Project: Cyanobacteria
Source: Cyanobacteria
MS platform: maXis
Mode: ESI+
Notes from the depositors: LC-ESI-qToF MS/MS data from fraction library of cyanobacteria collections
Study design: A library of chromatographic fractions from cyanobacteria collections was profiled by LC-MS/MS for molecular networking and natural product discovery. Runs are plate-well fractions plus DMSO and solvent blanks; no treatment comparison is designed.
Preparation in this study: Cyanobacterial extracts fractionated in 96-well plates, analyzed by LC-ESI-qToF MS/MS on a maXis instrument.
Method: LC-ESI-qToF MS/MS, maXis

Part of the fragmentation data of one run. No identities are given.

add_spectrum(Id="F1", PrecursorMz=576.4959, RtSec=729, moz=np.array([175.1489, 265.1756, 270.1281, 282.3034, 308.2669, 321.2386, 330.2867, 330.3231, 331.2733, 371.9565, 437.1763, 520.5771, 574.5126, 576.4975]), abundance=np.array([12, 11, 12, 12, 13, 12, 34, 13, 14, 14, 13, 13, 23, 100]))

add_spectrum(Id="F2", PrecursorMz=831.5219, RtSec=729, moz=np.array([158.9702, 226.9496, 489.4112, 498.3047, 551.3169, 761.5145, 763.5317, 764.5366, 765.5344, 827.6656, 828.5598, 828.7185, 829.5399, 829.6261]), abundance=np.array([12, 11, 11, 12, 15, 11, 100, 49, 16, 13, 13, 18, 50, 15]))

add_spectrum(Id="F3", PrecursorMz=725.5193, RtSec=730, moz=np.array([263.2603, 483.2960, 590.5115, 591.5196, 674.5174, 685.1556, 685.4329, 686.4390, 687.4387, 687.5569, 703.4481, 721.5867, 722.5577, 725.5164]), abundance=np.array([3, 3, 3, 4, 3, 4, 100, 52, 12, 3, 4, 3, 3, 13]))

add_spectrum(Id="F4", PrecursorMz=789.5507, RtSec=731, moz=np.array([124.0878, 226.9523, 495.2896, 496.2995, 507.2855, 509.3088, 510.3051, 521.3062, 522.3138, 524.3207, 725.5143, 786.6079, 787.6198, 789.5507]), abundance=np.array([1, 3, 2, 2, 1, 6, 2, 3, 2, 1, 2, 2, 2, 100]))

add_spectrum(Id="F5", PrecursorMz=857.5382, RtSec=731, moz=np.array([158.9665, 226.9511, 259.0797, 294.9391, 299.0691, 509.3094, 521.3126, 522.3007, 789.5492, 790.5509, 791.5620, 801.5614, 853.6059, 855.6219]), abundance=np.array([7, 7, 9, 8, 7, 11, 8, 7, 100, 39, 13, 7, 7, 7]))

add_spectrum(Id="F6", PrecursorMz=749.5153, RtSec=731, moz=np.array([214.1534, 494.5807, 495.2889, 677.4896, 685.4422, 709.3700, 710.3798, 711.3783, 745.6468, 746.5690, 746.8434, 747.5691, 747.6099, 749.5119]), abundance=np.array([23, 29, 33, 26, 27, 70, 78, 45, 23, 27, 50, 28, 25, 100]))

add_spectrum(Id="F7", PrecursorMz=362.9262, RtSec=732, moz=np.array([123.1130, 157.0842, 158.9646, 189.1335, 209.0781, 226.9520, 227.9623, 261.1664, 265.1427, 321.2179, 321.9746, 360.1874, 361.1536, 361.2338]), abundance=np.array([7, 8, 100, 9, 10, 100, 7, 7, 7, 7, 7, 8, 12, 12]))

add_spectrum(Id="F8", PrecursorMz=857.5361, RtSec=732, moz=np.array([226.9508, 309.1972, 432.2644, 497.2240, 509.3087, 511.3360, 719.8645, 789.5491, 790.5479, 791.5471, 811.5276, 854.5656, 855.7057, 857.5356]), abundance=np.array([11, 6, 6, 6, 6, 10, 8, 100, 59, 29, 9, 7, 8, 7]))

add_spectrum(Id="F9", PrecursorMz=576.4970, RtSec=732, moz=np.array([308.2390, 313.2690, 322.2805, 371.1479, 442.0769, 512.4504, 549.6508, 572.5718, 573.3900, 573.4843, 574.3115, 574.4172, 574.4880, 576.4895]), abundance=np.array([20, 21, 19, 19, 20, 19, 20, 19, 24, 20, 23, 29, 27, 100]))

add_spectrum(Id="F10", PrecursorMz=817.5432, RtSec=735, moz=np.array([226.9542, 430.9073, 537.3046, 538.3007, 750.5285, 751.5311, 752.5350, 814.5140, 814.5715, 815.5187, 815.5792, 815.6312, 815.6735, 817.5446]), abundance=np.array([17, 14, 16, 24, 20, 38, 25, 13, 11, 23, 14, 19, 25, 100]))

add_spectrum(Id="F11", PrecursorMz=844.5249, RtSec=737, moz=np.array([162.9731, 226.9517, 270.9836, 495.2911, 578.5245, 775.5350, 776.5382, 777.5524, 778.5423, 779.5733, 797.5132, 840.6834, 841.7007, 842.6983]), abundance=np.array([11, 24, 11, 24, 14, 100, 65, 21, 14, 12, 13, 15, 18, 18]))

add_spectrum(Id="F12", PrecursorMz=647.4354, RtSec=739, moz=np.array([215.1418, 226.9525, 334.1003, 409.7603, 459.2981, 576.4969, 577.4981, 583.4712, 623.4059, 628.7473, 629.0996, 629.4284, 629.7880, 647.4276]), abundance=np.array([38, 40, 37, 42, 40, 100, 38, 37, 42, 63, 56, 95, 46, 98]))

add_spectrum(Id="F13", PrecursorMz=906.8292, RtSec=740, moz=np.array([137.9230, 158.9706, 226.9505, 330.2870, 362.9269, 430.9114, 498.9374, 566.8915, 634.8733, 702.8736, 770.8498, 775.5405, 904.6936, 906.8378]), abundance=np.array([11, 17, 100, 15, 47, 28, 13, 18, 29, 34, 19, 42, 15, 14]))

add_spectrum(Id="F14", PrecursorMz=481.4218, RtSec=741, moz=np.array([226.2522, 240.0355, 256.2615, 322.7565, 331.8518, 439.1283, 440.1323, 441.1266, 441.2928, 442.2882, 451.3641, 478.4044, 479.4054, 481.4221]), abundance=np.array([5, 5, 9, 8, 5, 7, 5, 5, 12, 7, 6, 6, 14, 100]))

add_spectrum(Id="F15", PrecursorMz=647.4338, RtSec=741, moz=np.array([100.0489, 187.1293, 226.9526, 292.2516, 410.2514, 502.8619, 612.9141, 614.4972, 628.7528, 629.0995, 642.8606, 645.4160, 645.4995, 647.4340]), abundance=np.array([13, 14, 27, 12, 11, 12, 12, 13, 16, 14, 12, 14, 20, 100]))

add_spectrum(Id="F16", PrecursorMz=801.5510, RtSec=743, moz=np.array([136.1153, 140.1220, 158.9657, 226.9493, 294.9634, 362.9294, 430.9156, 466.5568, 498.8994, 521.3134, 566.8950, 779.5460, 799.6476, 801.5475]), abundance=np.array([12, 9, 9, 24, 10, 19, 16, 10, 13, 18, 10, 10, 14, 100]))

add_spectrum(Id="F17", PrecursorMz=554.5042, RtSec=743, moz=np.array([145.1013, 203.2400, 254.1381, 271.2387, 283.2616, 283.3219, 289.2217, 331.2907, 332.3167, 351.0372, 482.5550, 552.4904, 552.6016, 554.5063]), abundance=np.array([6, 6, 6, 6, 7, 6, 6, 7, 6, 6, 5, 25, 11, 100]))

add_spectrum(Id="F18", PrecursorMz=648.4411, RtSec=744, moz=np.array([273.1888, 325.2185, 378.9023, 438.2867, 583.4644, 628.7578, 629.0947, 629.7604, 645.5176, 646.3167, 646.4544, 646.5315, 646.7779, 648.4399]), abundance=np.array([2, 2, 1, 2, 2, 4, 2, 1, 1, 1, 2, 3, 1, 100]))

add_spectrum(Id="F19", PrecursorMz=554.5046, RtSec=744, moz=np.array([145.0983, 147.1243, 254.2876, 273.6960, 296.2735, 334.0672, 430.9363, 522.5869, 522.7325, 538.5250, 539.5223, 552.4806, 552.6127, 554.5038]), abundance=np.array([7, 8, 7, 6, 6, 7, 8, 6, 7, 11, 11, 14, 30, 100]))

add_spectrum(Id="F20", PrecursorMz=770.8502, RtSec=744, moz=np.array([90.9774, 158.9624, 226.9504, 362.9230, 430.9153, 489.3767, 495.2966, 498.8997, 521.3043, 566.8879, 634.8763, 752.5989, 767.4644, 768.7005]), abundance=np.array([9, 11, 69, 12, 30, 10, 8, 28, 9, 18, 14, 9, 8, 100]))

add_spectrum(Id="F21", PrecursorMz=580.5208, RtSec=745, moz=np.array([158.9628, 226.9503, 243.2084, 285.2729, 313.1728, 347.2006, 362.9267, 378.8882, 548.3410, 562.5060, 578.5015, 578.5923, 578.6075, 580.5165]), abundance=np.array([3, 4, 3, 3, 3, 3, 3, 3, 3, 3, 40, 5, 3, 100]))

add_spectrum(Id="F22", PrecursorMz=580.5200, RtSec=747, moz=np.array([105.0752, 130.0352, 133.0966, 190.1713, 226.9539, 322.2829, 330.2839, 430.9158, 492.5438, 493.5579, 563.5283, 577.4922, 578.5025, 580.5164]), abundance=np.array([3, 3, 3, 3, 5, 4, 3, 3, 3, 3, 4, 3, 35, 100]))

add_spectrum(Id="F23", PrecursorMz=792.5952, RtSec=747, moz=np.array([158.9749, 242.9359, 340.2054, 390.9589, 725.5151, 741.3270, 744.6112, 745.5950, 756.5068, 789.5405, 789.5994, 790.5396, 790.6006, 792.5903]), abundance=np.array([10, 8, 10, 8, 24, 8, 10, 11, 12, 27, 43, 31, 47, 100]))

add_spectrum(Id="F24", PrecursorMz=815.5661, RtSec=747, moz=np.array([202.0829, 226.9487, 313.2791, 362.9304, 497.3017, 497.5143, 536.2886, 556.4206, 566.8859, 751.5286, 752.5388, 753.5369, 813.5514, 813.6606]), abundance=np.array([8, 16, 8, 10, 23, 8, 9, 7, 9, 100, 41, 14, 23, 17]))

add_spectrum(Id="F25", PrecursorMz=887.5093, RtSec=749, moz=np.array([226.9464, 466.5388, 467.5327, 495.2914, 496.2922, 497.3066, 615.8952, 648.7642, 751.5323, 752.5377, 753.5336, 754.5464, 815.5707, 885.7014]), abundance=np.array([4, 6, 4, 8, 4, 7, 4, 4, 100, 33, 14, 4, 4, 4]))

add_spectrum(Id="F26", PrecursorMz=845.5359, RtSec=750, moz=np.array([259.0747, 327.2272, 495.2937, 497.2924, 523.3231, 524.3244, 775.5462, 777.5480, 778.5488, 779.5534, 780.5577, 799.5336, 842.7098, 845.5308]), abundance=np.array([3, 3, 10, 2, 7, 2, 3, 100, 38, 18, 4, 3, 3, 2]))

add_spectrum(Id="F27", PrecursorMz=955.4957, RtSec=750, moz=np.array([158.9663, 226.9491, 299.0710, 466.5366, 467.5391, 495.2799, 497.3055, 751.5298, 752.5338, 753.5243, 773.5220, 774.5135, 909.4905, 955.5028]), abundance=np.array([14, 30, 9, 14, 9, 9, 23, 100, 53, 10, 12, 15, 14, 10]))

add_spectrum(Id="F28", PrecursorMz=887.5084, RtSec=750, moz=np.array([181.0482, 466.5328, 495.2869, 497.3032, 498.3103, 499.3093, 632.5723, 659.5192, 751.5342, 752.5386, 753.5433, 850.7261, 884.5787, 885.6872]), abundance=np.array([5, 6, 14, 12, 8, 5, 5, 5, 100, 48, 18, 5, 7, 5]))

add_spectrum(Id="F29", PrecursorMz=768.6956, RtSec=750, moz=np.array([125.9490, 226.9479, 311.2664, 330.2920, 339.2907, 362.9206, 366.9074, 430.9149, 498.9013, 566.8857, 575.4916, 744.8506, 765.9874, 768.6954]), abundance=np.array([10, 48, 14, 10, 12, 12, 9, 12, 15, 29, 10, 8, 9, 100]))

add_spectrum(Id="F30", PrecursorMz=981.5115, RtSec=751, moz=np.array([158.9629, 226.9486, 495.2955, 523.3235, 535.2874, 563.3077, 777.5508, 778.5547, 779.5573, 799.5325, 800.5811, 845.5347, 935.4981, 936.5082]), abundance=np.array([9, 15, 11, 14, 9, 10, 100, 47, 15, 19, 7, 6, 11, 16]))

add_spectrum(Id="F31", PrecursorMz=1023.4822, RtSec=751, moz=np.array([158.9578, 226.9471, 363.2111, 495.2911, 498.2999, 535.2844, 728.9611, 751.5315, 752.5366, 753.5168, 773.5247, 774.5198, 977.4709, 1021.7396]), abundance=np.array([10, 12, 15, 14, 18, 17, 13, 100, 40, 13, 13, 14, 21, 11]))
